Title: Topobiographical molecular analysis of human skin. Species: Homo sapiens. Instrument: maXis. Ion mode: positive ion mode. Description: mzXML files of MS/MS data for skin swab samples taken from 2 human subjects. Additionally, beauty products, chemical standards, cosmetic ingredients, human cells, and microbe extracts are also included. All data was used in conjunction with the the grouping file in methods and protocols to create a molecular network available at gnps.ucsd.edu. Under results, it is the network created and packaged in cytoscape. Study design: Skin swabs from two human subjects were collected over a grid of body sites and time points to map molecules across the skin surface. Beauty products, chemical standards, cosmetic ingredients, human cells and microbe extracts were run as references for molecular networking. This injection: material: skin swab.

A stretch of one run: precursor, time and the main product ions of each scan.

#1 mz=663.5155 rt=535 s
strong (>30%): 327.078 383.142 439.206 607.389
medium (5-30%): 117.094 123.114 147.115 190.807 213.162 215.141 251.047 252.050 269.250 270.224 283.273 285.855 301.207 309.059 311.213 328.080 336.174 366.893 381.209 384.144 415.298 420.496 439.265 440.203 445.861 495.265 496.273 511.390 551.329 552.334 608.395 609.400

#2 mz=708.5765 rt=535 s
strong (>30%): 327.077 365.137 383.139 439.202 440.203 495.265 663.450 664.456
medium (5-30%): 251.045 269.246 270.244 328.080 329.078 337.100 363.167 366.140 384.147 438.132 496.269 497.275 607.393 665.466 666.455 705.492 705.597 706.559 706.622
weak (<5%): 107.042 184.076 227.936 256.976 299.718 307.109 505.852 650.259 665.410

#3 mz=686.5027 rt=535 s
strong (>30%): 149.128 195.144 195.169 241.203 269.254 281.248 282.272 283.261 289.084 305.223 307.258 309.284 325.179 328.088 346.252 361.232 365.120 370.864 383.405 406.319 411.356 441.209 442.291 443.325 455.795 460.041 513.857 609.392 617.498 665.451 666.457 682.132 682.859 683.342 683.502 684.501

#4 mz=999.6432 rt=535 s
strong (>30%): 337.105
medium (5-30%): 338.107 685.437 686.436
weak (<5%): 283.261 340.117

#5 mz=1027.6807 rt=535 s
strong (>30%): 365.135
medium (5-30%): 365.191 366.141 367.138 685.436 686.435
weak (<5%): 215.199 252.872 307.102 368.147 368.841 440.207 495.284 593.360 608.435 627.374 663.438 666.457 687.436 711.401 766.473 955.792

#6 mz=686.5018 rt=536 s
strong (>30%): 115.111 117.096 173.155 175.134 183.890 215.167 258.196 272.194 281.241 283.262 301.224 308.270 327.083 329.082 338.852 365.140 383.145 440.201 441.208 491.846 515.187 618.516 665.453 666.467 667.473 678.528 682.963 683.552 683.826
medium (5-30%): 157.114 229.160 352.922 398.370 485.376 679.440

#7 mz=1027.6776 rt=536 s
strong (>30%): 365.135
medium (5-30%): 366.140 664.458 685.431 686.436
weak (<5%): 163.081 496.279 922.959

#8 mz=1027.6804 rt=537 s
strong (>30%): 365.136 366.137
medium (5-30%): 367.143 663.459 685.434

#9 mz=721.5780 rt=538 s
strong (>30%): 283.264 685.433
medium (5-30%): 117.090 131.086 133.093 148.963 175.126 184.216 242.926 249.202 261.098 264.185 271.248 291.204 297.296 301.217 305.223 307.116 309.203 313.275 343.273 363.177 381.111 383.117 386.800 401.340 450.399 453.455 469.876 597.353 638.861 664.464 670.611 686.418 718.621 718.669

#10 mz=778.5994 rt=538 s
strong (>30%): 115.113 116.081 117.090 173.154 175.134 214.153 231.203 233.176 269.723 297.282 298.742 306.193 405.326 772.075
medium (5-30%): 185.133 232.183 243.178 251.181 255.229 290.224 301.214 301.238 301.718 307.245 327.755 328.248 337.105 350.267 357.772 365.129 365.293 366.293 371.235 426.294 530.916 772.600

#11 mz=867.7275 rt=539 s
strong (>30%): 115.108 116.112 117.090 118.099 173.155 175.132 188.909 202.113 231.198 233.174 251.177 255.228 282.950 347.274 371.241 408.301 422.860 485.327 612.409 724.432 772.568 846.367 864.694
medium (5-30%): 277.930 281.241 289.246 464.358 541.431 854.560 865.715

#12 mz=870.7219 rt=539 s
strong (>30%): 867.652 868.162 868.648
medium (5-30%): 109.046 115.111 117.089 173.151 177.113 185.137 231.195 235.186 255.237 258.183 271.913 298.741 309.271 327.751 365.131 371.242 485.358 720.861 743.874 777.588 853.601 866.617 866.731 866.892 867.427 868.586 869.148 870.732

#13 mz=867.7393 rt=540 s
strong (>30%): 115.112 173.153 234.182 255.232 256.231 309.281 365.125 617.520 659.453 859.630 864.716 865.616 865.719
medium (5-30%): 107.969 117.092 174.148 270.727 289.251 337.108 371.228 377.232 427.300 429.300 445.269 458.792 484.754 507.848 557.792 615.483 689.406 749.460 768.087 860.155 866.143

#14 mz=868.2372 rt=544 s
strong (>30%): 117.088 173.153 231.193 233.175 255.228 309.275 865.706
medium (5-30%): 107.969 115.076 115.113 116.118 174.157 175.134 185.138 197.923 215.162 289.182 297.265 298.291 309.049 311.297 369.266 510.864 540.414 543.391 575.480 635.408 642.379 659.423 827.300 863.173 864.715 866.691

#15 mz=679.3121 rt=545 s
strong (>30%): 337.105 365.135 366.139
medium (5-30%): 283.263 284.263 338.107 383.137 439.202 495.275 663.451 664.455 676.610
weak (<5%): 173.154 251.053 327.073 367.141 384.149 440.212 607.402 677.597

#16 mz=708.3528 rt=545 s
strong (>30%): 365.135 366.137
medium (5-30%): 327.077 367.140 383.141 440.211 663.450 664.452 705.514 706.618
weak (<5%): 173.119 266.134 269.249 283.259 311.283 333.086 376.402 384.140 408.297 439.202 471.857 495.268 555.096 665.460 666.477 704.610 705.562

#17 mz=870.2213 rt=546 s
strong (>30%): 867.646 868.155 868.663
medium (5-30%): 115.076 115.111 116.078 175.134 185.143 231.192 232.198 233.174 243.202 255.233 256.231 261.117 289.243 290.252 316.189 327.764 337.109 369.254 371.244 496.389 538.438 777.500 857.457 865.680 867.038 867.442 868.579

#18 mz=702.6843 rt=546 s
strong (>30%): 309.277 365.134
medium (5-30%): 96.090 107.967 137.109 141.096 163.076 177.121 183.213 184.889 185.151 214.159 215.156 216.143 221.141 235.131 269.250 307.263 310.281 311.295 337.102 341.253 342.746 366.141 429.324 444.850 489.410 530.261 565.473 649.940 681.125 685.588 696.513 699.960 700.518 700.602

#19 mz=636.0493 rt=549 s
strong (>30%): 283.262 627.482 633.581
medium (5-30%): 115.080 149.061 211.095 215.068 231.193 241.213 270.254 271.045 284.270 290.726 295.246 298.743 303.098 309.272 331.238 337.097 369.266 422.836 549.466 583.930 629.451 632.580 633.968 634.459 634.492

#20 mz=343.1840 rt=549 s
strong (>30%): 105.032 163.075
medium (5-30%): 99.046 106.036 164.081 259.120 284.344 292.200 309.206 327.212 341.265

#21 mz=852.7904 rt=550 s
strong (>30%): 283.262
medium (5-30%): 117.087 123.943 227.025 248.922 255.230 261.179 263.252 277.943 284.262 302.208 329.247 358.008 365.138 395.253 432.962 465.379 503.105 537.866 622.692 656.001 664.436 707.032 771.651 807.979 825.163 849.593 849.700 850.697

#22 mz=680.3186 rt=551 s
strong (>30%): 337.104 365.136 366.138
medium (5-30%): 283.265 338.108 367.141 676.610
weak (<5%): 97.101 255.153 284.263 383.142 663.456 677.610

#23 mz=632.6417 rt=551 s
strong (>30%): 283.263
medium (5-30%): 87.924 113.132 121.103 133.088 173.148 175.131 177.113 191.063 231.195 241.206 261.108 271.264 280.185 281.249 284.267 285.266 291.219 305.254 309.276 315.291 320.147 330.236 337.095 382.748 385.807 431.333 433.358 563.527 614.463 615.585 626.961 629.094 629.323 629.531 632.639

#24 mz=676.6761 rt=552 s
strong (>30%): 337.103 365.135
medium (5-30%): 283.262 284.267 338.109 366.138 663.453
weak (<5%): 241.218 255.243 327.083 337.901 478.378 650.397 659.589

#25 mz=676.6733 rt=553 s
strong (>30%): 337.105 365.136
medium (5-30%): 283.263 284.271 338.109 366.139 477.385
weak (<5%): 163.110 173.153 243.181

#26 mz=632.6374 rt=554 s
strong (>30%): 283.262
medium (5-30%): 107.967 117.092 121.101 133.097 177.105 231.196 236.857 241.221 259.164 277.923 281.249 283.224 284.267 297.289 310.298 339.669 341.268 351.202 359.316 363.871 364.293 365.128 395.364 433.347 447.652 478.898 503.317 545.441 548.445 555.902 589.014 615.541 616.559 630.367 630.470

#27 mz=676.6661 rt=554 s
strong (>30%): 283.263 337.105 365.136
medium (5-30%): 284.265 309.273 338.109 366.138
weak (<5%): 276.259 342.191 367.146 663.465 674.595

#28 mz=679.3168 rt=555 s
strong (>30%): 337.104 365.136
medium (5-30%): 283.263 284.264 338.107 366.137 676.605 677.615
weak (<5%): 367.139 676.522

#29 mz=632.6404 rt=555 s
strong (>30%): 283.262
medium (5-30%): 139.145 157.002 173.153 174.159 195.127 219.208 233.181 241.214 255.226 255.929 271.261 279.254 281.247 284.207 284.267 289.226 297.011 317.173 322.735 329.976 365.143 367.308 380.813 433.348 491.374 499.135 585.474 610.398 612.424 613.532 616.542 627.987 629.465 630.471 630.935

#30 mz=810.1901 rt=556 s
strong (>30%): 173.155 283.263 365.131 808.682
medium (5-30%): 115.110 116.119 117.091 135.091 167.131 231.193 259.104 281.240 282.258 284.265 285.272 298.748 310.281 325.317 327.295 337.106 356.783 366.284 411.857 637.510 643.525 709.504 721.348 776.038 808.075 808.550
